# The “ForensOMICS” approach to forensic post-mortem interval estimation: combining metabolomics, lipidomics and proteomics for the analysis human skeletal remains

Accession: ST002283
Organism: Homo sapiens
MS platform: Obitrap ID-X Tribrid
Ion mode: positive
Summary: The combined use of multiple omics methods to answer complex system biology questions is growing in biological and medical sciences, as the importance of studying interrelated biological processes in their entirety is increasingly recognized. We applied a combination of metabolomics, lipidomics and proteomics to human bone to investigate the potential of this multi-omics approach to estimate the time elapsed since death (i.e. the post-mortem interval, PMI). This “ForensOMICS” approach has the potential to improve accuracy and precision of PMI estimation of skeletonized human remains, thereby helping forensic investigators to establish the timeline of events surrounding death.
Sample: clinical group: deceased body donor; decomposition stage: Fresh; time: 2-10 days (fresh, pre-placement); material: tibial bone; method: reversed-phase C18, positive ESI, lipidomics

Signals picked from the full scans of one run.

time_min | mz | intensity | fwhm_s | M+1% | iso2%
0.14 | 880.1125 | 6.8e5 | 4 | - | -
0.21 | 734.5205 | 8.8e5 | 4 | - | -
0.21 | 392.3739 | 3.9e5 | 2 | - | -
0.21 | 888.1095 | 3.6e5 | 4 | - | -
0.21 | 554.3921 | 3.3e5 | 2 | - | -
0.30 | 800.0581 | 8.7e5 | 16 | 64 | -
0.31 | 813.5720 | 1.7e6 | 7 | - | -
0.31 | 510.4362 | 1.1e6 | 7 | - | -
0.31 | 879.6104 | 5.9e5 | 7 | 75 | -
0.31 | 716.5514 | 5.1e5 | 8 | - | -
0.31 | 865.5950 | 4.4e5 | 5 | 94 | -
0.31 | 1008.7394 | 3.9e5 | 7 | 60 | -
0.32 | 835.5846 | 1.4e6 | 6 | 58 | -
0.32 | 821.5692 | 7.5e5 | 6 | - | -
0.32 | 572.4319 | 6.3e5 | 25 | - | -
0.32 | 948.7180 | 5.7e5 | 6 | - | -
0.32 | 920.6863 | 5.1e5 | 6 | - | -
0.32 | 878.6397 | 5.1e5 | 16 | - | -
0.32 | 658.4741 | 4.9e5 | 6 | - | -
0.32 | 497.4243 | 4.8e5 | 8 | - | -
0.32 | 761.5463 | 4.5e5 | 6 | - | -
0.32 | 760.5775 | 4.5e5 | 11 | - | -
0.32 | 585.4762 | 4.1e5 | 7 | - | -
0.32 | 735.0223 | 3.9e5 | 6 | - | -
0.32 | 651.1210 | 3.8e5 | 4 | 111 | -
0.32 | 622.4394 | 3.7e5 | 3 | - | -
0.32 | 733.5501 | 3.7e5 | 6 | 32 | -
0.32 | 598.4185 | 3.7e5 | 3 | - | -
0.32 | 1052.7649 | 3.7e5 | 16 | - | -
0.32 | 793.0635 | 3.5e5 | 6 | 69 | -
0.32 | 524.4155 | 3.5e5 | 7 | 40 | -
0.32 | 844.5854 | 3.5e5 | 6 | - | -
0.32 | 583.4099 | 3.2e5 | 20 | 79 | -
0.32 | 945.6502 | 3.2e5 | 2 | 78 | -
0.38 | 554.4622 | 7.0e5 | 6 | - | -
0.38 | 821.5692 | 6.3e5 | 16 | 53 | -
0.38 | 1124.8223 | 4.8e5 | 6 | - | -
0.38 | 832.6347 | 4.1e5 | 11 | - | -
0.38 | 1081.7996 | 4.0e5 | 4 | 23 | -
0.38 | 924.1390 | 4.0e5 | 4 | - | -
0.51 | 594.4450 | 8.5e5 | 3 | - | -
0.51 | 814.5754 | 7.2e5 | 11 | - | -
0.51 | 879.6106 | 6.3e5 | 3 | - | -
0.51 | 901.6243 | 6.3e5 | 5 | - | -
0.51 | 858.6012 | 5.7e5 | 3 | - | -
0.51 | 598.4884 | 4.6e5 | 10 | - | -
0.51 | 1168.8484 | 4.4e5 | 3 | - | -
0.51 | 793.0637 | 3.9e5 | 3 | - | -
0.51 | 469.3610 | 3.3e5 | 3 | - | -
0.51 | 1037.7732 | 3.3e5 | 3 | - | -
0.51 | 642.5146 | 3.3e5 | 3 | 51 | -
0.51 | 524.4518 | 3.3e5 | 2 | - | -
0.51 | 436.3998 | 3.3e5 | 3 | - | -
0.51 | 905.6952 | 3.3e5 | 3 | - | -
0.51 | 483.8783 | 3.1e5 | 5 | - | -
0.51 | 945.6506 | 3.1e5 | 5 | - | -
0.74 | 505.8912 | 4.9e5 | 54 | - | -
0.74 | 568.7344 | 4.6e5 | 3 | - | -
0.74 | 524.7085 | 4.4e5 | 5 | 52 | -
0.74 | 612.4266 | 3.3e5 | 5 | - | -
0.74 | 583.4100 | 3.2e5 | 9 | 56 | -
0.76 | 510.4362 | 1.2e6 | 5 | 34 | -
0.76 | 778.0452 | 1.2e6 | 5 | 17 | -
0.76 | 466.4103 | 1.2e6 | 5 | - | -
0.76 | 584.4727 | 1.1e6 | 5 | 33 | -
0.76 | 616.4580 | 9.8e5 | 13 | - | -
0.76 | 858.0995 | 8.0e5 | 8 | - | -
0.76 | 734.5208 | 7.5e5 | 8 | - | -
0.76 | 592.4192 | 7.4e5 | 5 | - | -
0.76 | 554.4622 | 7.1e5 | 5 | 44 | -
0.76 | 843.5821 | 6.5e5 | 4 | 42 | -
0.76 | 901.6237 | 6.5e5 | 4 | 77 | -
0.76 | 904.6915 | 5.7e5 | 13 | - | -
0.76 | 1124.8217 | 5.7e5 | 2 | - | -
0.76 | 636.7799 | 5.6e5 | 4 | - | -
0.76 | 992.7441 | 5.5e5 | 8 | - | -
0.76 | 836.5875 | 5.5e5 | 5 | - | -
0.76 | 879.6106 | 5.5e5 | 18 | - | -
0.76 | 1036.7703 | 5.2e5 | 8 | - | -
0.76 | 866.0969 | 5.0e5 | 4 | - | -
0.76 | 749.0375 | 4.9e5 | 5 | - | -
0.76 | 673.4942 | 4.8e5 | 5 | 59 | -
0.76 | 598.4882 | 4.8e5 | 3 | 40 | -
0.76 | 876.6604 | 4.7e5 | 5 | 51 | -
0.76 | 580.4293 | 4.6e5 | 5 | - | -
0.76 | 550.4189 | 4.5e5 | 4 | - | -
0.76 | 717.5206 | 4.4e5 | 5 | - | -
0.76 | 524.4154 | 4.4e5 | 4 | - | -
0.76 | 1168.8483 | 4.3e5 | 8 | 79 | -
0.76 | 771.0509 | 4.3e5 | 5 | - | -
0.76 | 832.6345 | 4.2e5 | 10 | - | -
0.76 | 651.1203 | 4.1e5 | 3 | - | -
0.76 | 690.9955 | 4.0e5 | 3 | - | -
0.76 | 620.4365 | 3.9e5 | 8 | 32 | -
0.76 | 1052.7648 | 3.9e5 | 4 | - | -
0.76 | 760.5775 | 3.9e5 | 5 | - | -
0.76 | 964.7129 | 3.8e5 | 5 | - | -
0.76 | 922.6663 | 3.7e5 | 3 | - | -
0.76 | 772.6135 | 3.6e5 | 12 | - | -
0.76 | 423.3878 | 3.5e5 | 5 | - | -
0.76 | 815.0763 | 3.5e5 | 4 | - | -
0.76 | 949.7215 | 3.4e5 | 8 | - | -
0.76 | 598.0851 | 3.4e5 | 3 | - | -
0.76 | 887.6079 | 3.4e5 | 4 | - | -
0.76 | 379.3615 | 3.4e5 | 5 | - | -
0.76 | 793.0639 | 3.3e5 | 5 | - | -
0.76 | 666.1304 | 3.3e5 | 3 | - | -
0.76 | 757.0342 | 3.3e5 | 2 | - | -
0.76 | 642.4784 | 3.2e5 | 4 | 53 | -
0.76 | 739.5358 | 3.1e5 | 6 | - | -
0.76 | 1184.8425 | 3.1e5 | 2 | - | -
1.31 | 728.5867 | 3.1e5 | 2 | - | -
1.42 | 1124.8222 | 3.8e5 | 5 | - | -
1.47 | 834.6137 | 8.8e5 | 2 | 26 | -
1.47 | 1036.7699 | 7.7e5 | 2 | 51 | -
1.47 | 1168.8486 | 6.3e5 | 2 | 79 | -
1.47 | 1080.7958 | 5.8e5 | 2 | 74 | -
1.47 | 557.4445 | 5.4e5 | 7 | - | -
1.47 | 1140.8161 | 5.2e5 | 2 | - | -
1.47 | 860.6658 | 5.0e5 | 2 | - | -
1.47 | 820.5981 | 5.0e5 | 2 | - | -
1.47 | 531.3865 | 4.9e5 | 3 | - | -
1.47 | 1125.8269 | 4.7e5 | 8 | - | -
1.47 | 993.7474 | 4.7e5 | 3 | - | -
1.47 | 716.5148 | 4.3e5 | 3 | - | -
1.47 | 487.3606 | 4.1e5 | 2 | - | -
1.47 | 876.6601 | 4.0e5 | 7 | - | -
1.47 | 620.4380 | 4.0e5 | 3 | - | -
1.47 | 816.6396 | 3.8e5 | 13 | - | -
1.47 | 576.4115 | 3.7e5 | 2 | - | -
1.47 | 575.4124 | 3.7e5 | 6 | - | -
1.47 | 443.3355 | 3.6e5 | 3 | - | -
1.47 | 733.5505 | 3.5e5 | 2 | - | -
1.47 | 760.5773 | 3.4e5 | 2 | - | -
1.47 | 964.7133 | 3.4e5 | 7 | - | -
1.47 | 901.6240 | 3.4e5 | 7 | - | -
1.47 | 616.9590 | 3.2e5 | 2 | - | -
1.47 | 1008.7395 | 3.2e5 | 7 | - | -
1.47 | 619.4387 | 3.1e5 | 2 | - | -
1.47 | 905.6952 | 3.1e5 | 6 | - | -
1.48 | 611.3873 | 4.4e5 | 5 | - | -
1.48 | 640.4034 | 4.0e5 | 2 | 59 | -
1.50 | 597.0453 | 3.3e5 | 3 | - | -
1.51 | 596.3773 | 5.3e5 | 5 | - | -
1.51 | 552.6857 | 4.9e5 | 5 | - | -
1.52 | 581.7017 | 4.1e5 | 9 | 107 | -
1.52 | 611.7217 | 3.5e5 | 3 | - | -
1.52 | 798.4991 | 3.2e5 | 5 | - | -
1.52 | 1081.5548 | 3.1e5 | 5 | - | -
1.53 | 567.0263 | 6.3e5 | 6 | 85 | -
1.53 | 493.6504 | 5.1e5 | 6 | 97 | -
1.53 | 508.6598 | 4.3e5 | 5 | - | -
1.55 | 628.3818 | 1.6e6 | 6 | 57 | -
1.55 | 672.4083 | 1.6e6 | 5 | 75 | -
1.55 | 731.4577 | 1.5e6 | 3 | 54 | -
1.55 | 665.4185 | 1.2e6 | 5 | 57 | -
1.55 | 694.4208 | 1.2e6 | 5 | 42 | -
1.55 | 753.4703 | 1.1e6 | 3 | 59 | -
1.55 | 709.4444 | 1.1e6 | 5 | 55 | -
1.55 | 775.4834 | 1.1e6 | 4 | 66 | -
1.55 | 643.4055 | 9.2e5 | 7 | 70 | -
1.55 | 537.6757 | 8.8e5 | 5 | 74 | -
1.55 | 615.4862 | 6.6e5 | 5 | - | -
1.55 | 819.5094 | 5.9e5 | 4 | 75 | -
1.55 | 795.4166 | 5.6e5 | 2 | - | -
1.55 | 841.5220 | 5.6e5 | 3 | 87 | -
1.55 | 523.0008 | 5.2e5 | 8 | 117 | -
1.55 | 864.0382 | 4.7e5 | 2 | - | -
1.55 | 881.4437 | 4.4e5 | 4 | - | -
1.55 | 478.9747 | 4.2e5 | 7 | 79 | -
1.55 | 464.6337 | 3.9e5 | 5 | - | -
1.55 | 1081.5329 | 3.7e5 | 4 | - | -
1.55 | 1124.8219 | 3.4e5 | 4 | - | -
1.56 | 716.4340 | 1.0e6 | 5 | 77 | -
1.56 | 650.8968 | 9.8e5 | 7 | 42 | -
1.56 | 621.3920 | 9.7e5 | 6 | - | -
1.56 | 687.4315 | 9.6e5 | 6 | 73 | -
1.56 | 540.4100 | 7.8e5 | 2 | - | -
1.56 | 738.4469 | 7.6e5 | 5 | 62 | -
1.56 | 797.4967 | 7.6e5 | 7 | 85 | -
1.56 | 508.3252 | 6.0e5 | 7 | - | -
1.56 | 552.3511 | 5.9e5 | 7 | - | -
1.56 | 703.5392 | 5.8e5 | 5 | - | -
1.56 | 584.4726 | 5.6e5 | 4 | - | -
1.56 | 555.3531 | 4.8e5 | 6 | - | -
1.56 | 782.4733 | 4.4e5 | 5 | 65 | -
1.56 | 760.4604 | 4.4e5 | 6 | - | -
1.56 | 599.8809 | 4.2e5 | 4 | - | -
1.56 | 452.3583 | 4.2e5 | 6 | - | -
1.56 | 1080.7954 | 4.1e5 | 5 | - | -
1.56 | 469.3928 | 4.1e5 | 4 | - | -
1.56 | 628.4986 | 4.0e5 | 10 | - | -
1.56 | 1036.7694 | 3.9e5 | 6 | - | -
1.57 | 577.3658 | 5.3e5 | 5 | - | -
1.58 | 606.3688 | 1.2e6 | 5 | 80 | -
1.58 | 995.2183 | 4.9e5 | 3 | - | -
1.58 | 938.4820 | 4.7e5 | 4 | - | -
1.58 | 848.4274 | 3.9e5 | 6 | - | -
1.58 | 768.3967 | 3.9e5 | 5 | - | -
1.58 | 644.3442 | 3.8e5 | 3 | - | -
1.58 | 464.2991 | 3.7e5 | 5 | - | -
1.58 | 723.3817 | 3.6e5 | 4 | - | -
1.58 | 664.3389 | 3.6e5 | 6 | - | -
1.58 | 511.3272 | 3.6e5 | 6 | - | -
1.58 | 847.4268 | 3.5e5 | 5 | - | -
1.59 | 650.3949 | 1.8e6 | 5 | - | -
1.59 | 562.3424 | 1.1e6 | 5 | 73 | -
1.59 | 584.3557 | 9.8e5 | 5 | 82 | -
1.59 | 621.8939 | 8.9e5 | 6 | - | -
1.59 | 694.9229 | 8.9e5 | 6 | - | -
1.59 | 518.3167 | 8.7e5 | 2 | - | -
1.59 | 615.8324 | 5.8e5 | 5 | 77 | -
1.59 | 599.3791 | 4.9e5 | 7 | - | -
1.59 | 760.9616 | 4.5e5 | 7 | - | -
1.59 | 489.3143 | 4.2e5 | 6 | - | -
1.59 | 694.3830 | 4.2e5 | 6 | - | -
1.59 | 533.3420 | 4.0e5 | 13 | 79 | -
1.59 | 860.4571 | 4.0e5 | 3 | - | -
1.59 | 697.8561 | 3.8e5 | 3 | - | -
1.59 | 555.8552 | 3.7e5 | 5 | - | -
1.59 | 630.3463 | 3.3e5 | 6 | - | -
1.59 | 874.4377 | 3.2e5 | 3 | - | -
1.60 | 696.4369 | 1.6e6 | 5 | - | -
1.60 | 740.4631 | 9.2e5 | 5 | - | -
1.60 | 540.3298 | 6.7e5 | 6 | 55 | -
1.60 | 784.4882 | 6.5e5 | 5 | - | -
1.60 | 659.3514 | 4.1e5 | 8 | 110 | -
1.60 | 577.8672 | 3.8e5 | 6 | - | -
1.60 | 496.3041 | 3.7e5 | 2 | - | -
1.60 | 828.5149 | 3.5e5 | 5 | - | -
1.60 | 843.5277 | 3.5e5 | 5 | - | -
1.61 | 692.4058 | 9.0e5 | 6 | - | -
1.61 | 807.4326 | 3.6e5 | 6 | - | -
1.62 | 595.3207 | 5.3e5 | 6 | - | -
1.63 | 421.0591 | 6.4e5 | 3 | - | -
1.63 | 692.3728 | 4.7e5 | 5 | - | -
1.63 | 563.4025 | 3.8e5 | 6 | - | -
1.63 | 805.4206 | 3.7e5 | 4 | - | -
1.63 | 696.3689 | 3.6e5 | 5 | - | -
1.63 | 679.3396 | 3.2e5 | 6 | - | -
1.63 | 926.4696 | 3.2e5 | 5 | - | -
1.63 | 609.3383 | 3.2e5 | 5 | - | -
1.63 | 560.3268 | 8.3e5 | 5 | - | -
1.63 | 467.2610 | 4.6e5 | 5 | - | -
1.63 | 469.2409 | 4.3e5 | 3 | - | -
1.63 | 623.3148 | 4.1e5 | 5 | - | -
1.63 | 651.3473 | 3.8e5 | 6 | - | -
1.63 | 663.3478 | 3.4e5 | 4 | - | -
1.63 | 384.1882 | 3.3e5 | 2 | - | -
1.63 | 398.2033 | 3.2e5 | 4 | - | -
1.63 | 649.3299 | 3.1e5 | 4 | - | -
1.63 | 607.3212 | 3.1e5 | 4 | - | -
1.64 | 371.2281 | 1.6e6 | 3 | - | -
1.64 | 613.3388 | 1.3e6 | 3 | - | -
1.64 | 604.3532 | 1.2e6 | 4 | - | -
1.64 | 648.3795 | 1.0e6 | 5 | - | -
1.64 | 487.3609 | 6.4e5 | 5 | - | -
1.64 | 443.3360 | 6.4e5 | 3 | - | -
1.64 | 516.3012 | 6.2e5 | 3 | - | -
1.64 | 697.4403 | 6.0e5 | 4 | - | -
1.64 | 736.4323 | 6.0e5 | 6 | - | -
1.64 | 415.2543 | 5.5e5 | 4 | - | -
1.64 | 472.2754 | 4.8e5 | 3 | - | -
1.64 | 742.3876 | 4.8e5 | 6 | - | -
1.64 | 578.2918 | 4.6e5 | 2 | - | -
1.64 | 382.2089 | 4.4e5 | 4 | - | -
1.64 | 367.1977 | 4.3e5 | 7 | - | -
1.64 | 623.3486 | 4.2e5 | 3 | - | -
1.64 | 511.2508 | 4.1e5 | 3 | - | -
1.64 | 497.2718 | 4.1e5 | 3 | - | -
1.64 | 550.2979 | 4.0e5 | 5 | - | -
1.64 | 566.2923 | 4.0e5 | 4 | - | -
1.64 | 665.3622 | 4.0e5 | 5 | - | -
1.64 | 425.2513 | 3.8e5 | 2 | - | -
1.64 | 637.3659 | 3.8e5 | 4 | - | -
1.64 | 637.3300 | 3.8e5 | 3 | - | -
1.64 | 524.2829 | 3.8e5 | 3 | - | -
1.64 | 383.1927 | 3.6e5 | 6 | - | -
1.64 | 358.2075 | 3.5e5 | 3 | - | -
1.64 | 446.2599 | 3.4e5 | 3 | - | -
1.64 | 454.2297 | 3.4e5 | 6 | - | -
1.64 | 622.3196 | 3.3e5 | 4 | - | -
1.64 | 741.4666 | 3.3e5 | 3 | - | -
1.64 | 467.2257 | 3.2e5 | 7 | - | -
1.64 | 426.2347 | 3.2e5 | 7 | - | -
1.64 | 505.3154 | 3.1e5 | 6 | - | -
1.64 | 707.3828 | 3.1e5 | 7 | - | -
1.64 | 791.4033 | 3.1e5 | 6 | - | -
1.65 | 365.1059 | 8.1e5 | 4 | - | -
1.65 | 495.2563 | 4.8e5 | 4 | - | -
1.65 | 446.2960 | 4.0e5 | 5 | - | -
1.65 | 443.0412 | 3.7e5 | 2 | - | -
1.65 | 687.3452 | 3.6e5 | 5 | - | -
1.65 | 568.3089 | 3.3e5 | 6 | - | -
1.66 | 580.3085 | 4.7e5 | 6 | - | -
1.66 | 447.2330 | 4.5e5 | 4 | - | -
1.66 | 392.1913 | 4.1e5 | 5 | - | -
1.66 | 475.2274 | 3.6e5 | 3 | - | -
1.66 | 389.1802 | 3.2e5 | 6 | - | -
1.66 | 460.2173 | 3.1e5 | 5 | - | -
1.67 | 453.2099 | 1.8e6 | 4 | - | -
1.67 | 541.2614 | 1.6e6 | 2 | 24 | -
1.67 | 497.2359 | 1.6e6 | 4 | - | -
1.67 | 397.2082 | 9.4e5 | 6 | - | -
1.67 | 630.3211 | 7.0e5 | 4 | 40 | -
1.67 | 517.2742 | 5.3e5 | 3 | - | -
1.67 | 673.3344 | 5.2e5 | 5 | - | -
1.67 | 475.2642 | 5.1e5 | 5 | - | -
1.67 | 503.2596 | 4.8e5 | 5 | - | -
1.67 | 602.2902 | 4.8e5 | 3 | - | -
1.67 | 519.2544 | 4.8e5 | 4 | - | -
1.67 | 608.3399 | 4.7e5 | 7 | - | -
1.67 | 376.1960 | 4.7e5 | 5 | 36 | -
1.67 | 477.2446 | 4.5e5 | 4 | - | -
1.67 | 417.1747 | 4.4e5 | 5 | - | -
1.67 | 378.2122 | 4.3e5 | 5 | - | -
1.67 | 421.1696 | 4.2e5 | 3 | - | -
1.67 | 628.3082 | 4.1e5 | 4 | - | -
1.67 | 424.2194 | 4.1e5 | 6 | - | -
1.67 | 511.2871 | 3.9e5 | 6 | - | -
1.67 | 492.2445 | 3.9e5 | 6 | - | -
1.67 | 476.2120 | 3.8e5 | 3 | - | -
1.67 | 531.2543 | 3.6e5 | 4 | - | -
1.67 | 446.2013 | 3.6e5 | 5 | - | -
1.67 | 689.3603 | 3.4e5 | 5 | - | -
1.67 | 392.2274 | 3.2e5 | 5 | - | -
1.67 | 523.2872 | 3.2e5 | 6 | - | -
1.68 | 412.2193 | 5.6e5 | 6 | - | -
1.68 | 560.2793 | 3.9e5 | 3 | - | -
1.68 | 453.3436 | 3.8e5 | 6 | - | -
1.68 | 406.2066 | 3.2e5 | 5 | - | -
1.69 | 395.1922 | 3.4e5 | 7 | - | -
1.70 | 409.1839 | 1.5e6 | 5 | 18 | -
1.70 | 365.1579 | 1.2e6 | 5 | 20 | -
1.70 | 419.1902 | 1.0e6 | 5 | - | -
1.70 | 591.3866 | 5.9e5 | 6 | - | -
1.70 | 547.3603 | 4.5e5 | 6 | - | -
1.70 | 434.2014 | 4.2e5 | 6 | - | -
1.70 | 684.4157 | 4.1e5 | 3 | - | -
1.70 | 473.2491 | 3.8e5 | 4 | - | -
1.70 | 772.4682 | 3.6e5 | 5 | - | -
1.70 | 464.2116 | 3.6e5 | 5 | - | -
1.70 | 448.2170 | 3.4e5 | 5 | - | -
1.70 | 689.4260 | 3.4e5 | 6 | 59 | -
1.70 | 363.2006 | 3.4e5 | 6 | - | -
1.71 | 377.1802 | 1.3e6 | 4 | - | -
1.71 | 355.1977 | 1.1e6 | 6 | - | -
1.71 | 623.3869 | 8.6e5 | 6 | 52 | -
1.71 | 645.4000 | 8.3e5 | 5 | 101 | -
1.71 | 393.1541 | 7.8e5 | 5 | - | -
1.71 | 667.4134 | 5.6e5 | 5 | 63 | -
1.71 | 375.1645 | 5.1e5 | 6 | - | -
1.71 | 405.2113 | 5.0e5 | 5 | - | -
1.71 | 435.1644 | 4.4e5 | 6 | - | -
1.71 | 391.1384 | 4.2e5 | 5 | - | -
1.71 | 383.2294 | 4.2e5 | 8 | - | -
1.71 | 640.3894 | 3.9e5 | 3 | - | -
1.71 | 353.1819 | 3.7e5 | 6 | - | -
1.71 | 1096.6610 | 3.6e5 | 4 | - | -
1.71 | 432.2225 | 3.4e5 | 5 | - | -
1.71 | 409.1487 | 3.1e5 | 4 | - | -
1.72 | 579.3606 | 1.0e6 | 6 | 51 | -
1.72 | 601.3738 | 9.0e5 | 5 | 79 | -
1.72 | 1140.6861 | 3.1e5 | 3 | - | -
1.75 | 557.3473 | 1.5e6 | 6 | 45 | -
1.75 | 513.3216 | 1.3e6 | 7 | 71 | -
1.75 | 876.5296 | 1.2e6 | 8 | 39 | -
1.75 | 920.5559 | 1.2e6 | 7 | 49 | 15
1.75 | 964.5819 | 8.6e5 | 6 | 55 | -
1.75 | 1008.6083 | 6.9e5 | 5 | 56 | -
1.75 | 1052.6339 | 6.9e5 | 5 | 47 | -
1.75 | 897.4581 | 6.2e5 | 3 | - | -
1.75 | 941.4861 | 5.9e5 | 3 | - | -
1.75 | 985.5119 | 5.6e5 | 3 | 62 | -
1.75 | 853.4331 | 5.6e5 | 2 | - | -
1.75 | 503.3347 | 4.8e5 | 6 | - | -
1.75 | 1073.5626 | 4.0e5 | 4 | - | -
1.75 | 1029.5376 | 3.9e5 | 3 | 70 | -
1.75 | 384.1347 | 3.7e5 | 7 | - | -
1.76 | 535.3346 | 1.2e6 | 7 | 69 | -
1.76 | 469.7975 | 6.7e5 | 5 | - | -
1.77 | 491.3089 | 1.2e6 | 7 | 45 | -
1.77 | 697.4297 | 3.5e5 | 6 | - | -
1.78 | 447.7845 | 3.6e5 | 6 | 34 | -
1.79 | 469.2958 | 9.3e5 | 6 | - | -
1.80 | 832.5040 | 1.6e6 | 7 | - | -
1.80 | 653.4049 | 7.9e5 | 6 | 84 | -
1.80 | 789.4814 | 7.8e5 | 7 | 33 | -
1.80 | 745.4556 | 7.1e5 | 6 | 41 | -
1.80 | 447.2827 | 6.1e5 | 6 | - | -
1.80 | 807.5165 | 5.6e5 | 8 | 91 | -
1.80 | 675.9189 | 5.3e5 | 7 | - | -
1.80 | 742.4812 | 4.1e5 | 7 | - | -
1.81 | 631.3915 | 1.1e6 | 7 | 86 | -
1.81 | 609.8802 | 9.8e5 | 8 | 38 | -
1.81 | 588.3698 | 6.1e5 | 6 | - | -
1.82 | 763.4907 | 8.1e5 | 8 | 97 | -
1.83 | 788.4781 | 1.9e6 | 7 | - | -
1.83 | 744.4521 | 1.8e6 | 6 | - | -
1.83 | 700.4260 | 1.8e6 | 6 | 38 | 15
